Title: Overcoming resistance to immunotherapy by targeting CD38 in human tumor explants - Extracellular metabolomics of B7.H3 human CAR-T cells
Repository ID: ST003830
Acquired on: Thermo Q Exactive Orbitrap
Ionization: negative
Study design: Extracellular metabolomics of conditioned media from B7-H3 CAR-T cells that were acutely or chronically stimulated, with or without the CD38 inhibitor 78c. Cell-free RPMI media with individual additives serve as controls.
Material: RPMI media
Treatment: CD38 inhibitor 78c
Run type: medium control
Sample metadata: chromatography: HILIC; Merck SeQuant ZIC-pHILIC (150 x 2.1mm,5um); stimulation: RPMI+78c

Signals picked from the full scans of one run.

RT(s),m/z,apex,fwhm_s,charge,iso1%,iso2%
814,153.112,2.4e6,16,-,-,-
814,347.025,2.2e6,14,1,13,4
814,142.998,1.2e6,14,1,6,-
814,146.095,4.9e5,17,-,-,-
814,124.988,4.8e5,13,-,-,-
814,320.062,3.9e5,23,1,13,-
814,265.056,3.5e5,20,-,-,-
815,126.056,5.5e5,12,-,-,-
816,140.983,2.8e5,16,-,-,-
818,96.969,1.6e6,56,-,-,-
820,154.947,2.0e6,29,-,-,-
821,217.035,4.2e5,13,1,11,-
822,127.003,1.8e6,7,-,-,-
822,233.030,3.1e5,12,-,-,-
823,116.928,4.6e5,48,-,-,-
824,232.924,1.2e6,46,-,-,-
824,115.003,4.9e5,15,-,-,-
824,145.014,3.5e5,31,-,-,-
825,341.192,5.7e5,9,1,16,-
827,94.993,3.1e5,22,-,-,-
828,154.947,2.2e6,27,-,-,-
828,235.078,5.2e5,9,-,-,-
828,117.019,3.8e5,200,-,-,-
828,293.063,3.1e5,9,-,-,-
830,391.179,5.1e5,10,1,17,-
831,126.056,7.5e5,71,-,-,-
832,164.056,3.8e5,72,-,-,-
832,94.993,2.9e5,8,-,-,-
834,76.970,1.3e6,43,-,-,-
836,89.024,2.4e6,15,-,-,-
836,130.087,1.5e6,26,-,-,-
836,173.127,3.4e5,13,-,-,-
837,96.977,6.6e5,36,-,-,-
837,236.105,3.4e5,67,-,-,-
837,718.426,2.9e5,25,-,-,-
838,130.051,5.8e5,214,-,-,-
838,251.093,4.8e5,21,-,-,-
838,135.045,4.5e5,90,-,-,-
838,131.077,4.5e5,7,-,-,-
838,213.084,4.4e5,27,-,-,-
838,131.086,3.4e5,24,-,-,-
838,239.140,2.9e5,155,-,-,-
839,154.062,7.3e5,37,-,-,-
839,116.071,5.8e5,196,-,-,-
839,132.079,4.5e5,21,-,-,-
839,173.042,4.1e5,16,-,-,-
839,173.087,2.5e5,7,-,-,-
840,178.059,1.4e6,35,1,7,-
840,383.192,4.2e5,15,-,-,-
840,445.192,2.7e5,31,-,-,-
842,869.554,9.8e5,18,1,49,-
842,385.172,5.1e5,31,-,-,-
842,77.274,2.7e5,20,-,-,-
843,101.024,2.7e6,5,-,-,-
843,209.081,3.8e5,21,-,-,-
844,173.110,1.5e6,23,-,-,-
844,271.080,2.9e5,33,-,-,-
844,357.224,2.6e5,14,-,-,-
845,173.112,2.4e6,20,-,-,-
845,175.108,1.3e6,17,-,-,-
845,523.332,6.5e5,18,-,-,-
845,173.116,4.8e5,16,-,-,-
845,131.087,4.6e5,20,-,-,-
845,169.098,4.5e5,35,-,-,-
845,173.044,4.1e5,12,-,-,-
845,619.306,3.8e5,28,-,-,-
845,705.449,2.6e5,16,-,-,-
846,138.093,5.3e5,16,-,-,-
846,557.305,4.9e5,23,1,26,30
846,157.081,4.8e5,18,-,-,-
846,531.335,4.5e5,17,-,-,-
846,347.069,4.2e5,32,-,-,-
846,94.993,3.0e5,17,-,-,-
847,717.423,9.6e5,25,-,-,-
847,173.114,9.1e5,20,-,-,-
847,543.310,6.8e5,30,1,25,-
847,131.077,4.1e5,14,-,-,-
847,211.060,4.1e5,37,-,-,-
848,891.535,5.1e5,22,-,-,-
851,370.202,7.0e5,33,-,-,-
851,739.405,3.0e5,15,1,38,-
852,565.292,7.5e5,18,-,-,-
852,581.264,2.7e5,23,1,24,-
857,89.024,2.3e6,103,-,-,-
857,76.970,1.3e6,7,-,-,-
858,95.980,9.6e5,119,-,-,-
858,174.954,6.9e5,33,-,-,-
858,155.947,3.4e5,29,-,-,-
858,142.051,3.2e5,203,-,-,-
859,391.179,5.2e5,16,1,13,-
860,232.924,2.1e6,182,-,-,-
860,173.957,1.1e6,40,1,13,-
860,235.078,5.9e5,20,-,-,-
860,94.993,4.1e5,13,-,-,-
860,233.924,3.0e5,56,-,-,-
865,313.930,4.0e5,14,-,-,-
865,235.953,3.9e5,18,-,-,-
866,301.050,2.7e5,22,-,-,-
868,232.976,3.5e5,14,-,-,-
869,187.120,1.2e6,20,1,9,-
869,208.934,9.3e5,157,-,-,-
869,210.931,3.6e5,156,-,-,-
871,347.025,1.4e6,14,-,-,-
871,286.911,3.3e5,169,-,-,-
874,272.992,3.5e5,20,-,-,-
875,292.891,4.9e5,143,-,-,-
875,116.983,2.6e5,66,-,-,-
876,198.954,9.7e5,303,-,-,-
876,310.902,5.2e5,150,-,-,-
878,100.985,7.9e5,35,-,-,-
881,333.046,3.0e5,46,1,16,-
885,116.928,2.8e6,33,-,-,-
886,273.882,1.6e6,46,1,6,-
886,350.860,1.5e6,65,1,25,15
886,192.911,1.1e6,38,-,-,-
886,435.045,1.1e6,14,1,12,-
886,196.903,8.7e5,44,-,-,-
886,274.880,7.1e5,47,-,-,-
886,117.928,3.2e5,28,-,-,-
886,428.837,2.6e5,78,-,-,-
889,270.888,4.2e5,34,-,-,-
889,271.009,2.6e5,18,-,-,-
891,94.993,3.7e5,27,-,-,-
892,299.004,2.7e5,18,-,-,-
894,258.920,7.7e5,176,-,-,-
894,149.009,6.2e5,12,-,-,-
898,94.993,3.9e5,13,-,-,-
898,298.913,3.6e5,168,-,-,-
902,112.937,2.5e6,11,-,-,-
909,294.993,2.8e5,92,-,-,-
918,101.024,2.2e6,54,-,-,-
919,96.969,2.1e6,121,-,-,-
919,135.030,1.5e6,5,-,-,-
919,174.947,7.1e5,14,-,-,-
919,252.924,5.8e5,15,-,-,-
919,96.960,4.5e5,5,-,-,-
919,234.913,4.3e5,19,-,-,-
919,372.970,3.3e5,67,-,-,-
919,288.949,3.0e5,104,-,-,-
919,133.014,2.5e5,17,-,-,-
919,312.891,2.5e5,14,-,-,-
921,184.000,5.8e5,14,1,6,-
925,238.891,1.5e6,20,-,-,-
931,260.873,2.8e5,19,-,-,-
932,484.879,5.5e5,105,-,-,-
932,96.977,5.3e5,52,-,-,-
932,276.931,4.1e5,176,-,-,-
932,396.865,2.9e5,90,1,33,-
932,137.940,2.7e5,117,-,-,-
933,406.902,1.1e6,129,1,21,-
933,135.945,6.7e5,117,-,-,-
935,336.898,6.6e5,125,-,-,-
935,170.997,3.7e5,164,-,-,-
940,474.842,2.8e5,84,-,-,-
940,467.141,2.6e5,152,-,-,-
957,100.985,8.4e5,43,-,-,-
957,165.019,5.8e5,167,1,11,-
957,242.961,3.2e5,300,-,-,-
958,101.024,1.9e6,44,-,-,-
966,411.089,2.8e5,148,-,-,-
967,328.925,4.6e5,169,-,-,-
976,89.024,1.8e6,69,-,-,-
977,250.947,3.3e5,174,-,-,-
978,94.993,5.2e5,9,-,-,-
979,96.977,4.7e5,9,-,-,-
979,154.959,2.5e5,188,-,-,-
989,96.977,5.3e5,19,-,-,-
989,94.993,5.0e5,8,-,-,-
992,270.007,4.3e5,19,1,13,-
995,95.980,7.7e5,98,-,-,-
996,100.985,9.4e5,5,-,-,-
999,94.993,5.6e5,10,-,-,-
1003,96.977,4.6e5,8,-,-,-
1008,320.895,2.8e5,166,-,-,-
1010,94.993,5.6e5,8,-,-,-
1011,96.977,4.8e5,8,-,-,-
1018,94.993,5.8e5,12,-,-,-
1020,101.024,1.6e6,20,-,-,-
1021,235.953,2.6e5,44,-,-,-
1023,172.970,3.9e5,181,-,-,-
1028,96.977,4.5e5,13,-,-,-
1029,101.024,1.5e6,17,-,-,-
1029,94.993,5.3e5,7,-,-,-
1029,313.930,4.0e5,42,-,-,-
1034,144.975,2.6e5,32,-,-,-
1035,122.967,4.6e5,38,-,-,-
1041,128.035,1.9e6,38,-,-,-
1042,94.993,5.7e5,16,-,-,-
1044,128.035,1.7e6,12,-,-,-
1044,89.024,1.6e6,10,-,-,-
1044,116.071,4.3e5,23,-,-,-
1044,204.913,3.4e5,10,-,-,-
1046,101.024,1.6e6,27,-,-,-
1046,310.877,2.9e5,31,-,-,-
1046,91.040,2.5e5,397,-,-,-
1047,130.087,9.8e5,51,-,-,-
1047,350.870,3.4e5,19,-,-,-
1047,416.841,2.8e5,20,-,-,-
1048,200.957,3.5e5,9,-,-,-
1049,228.916,3.2e5,5,-,-,-
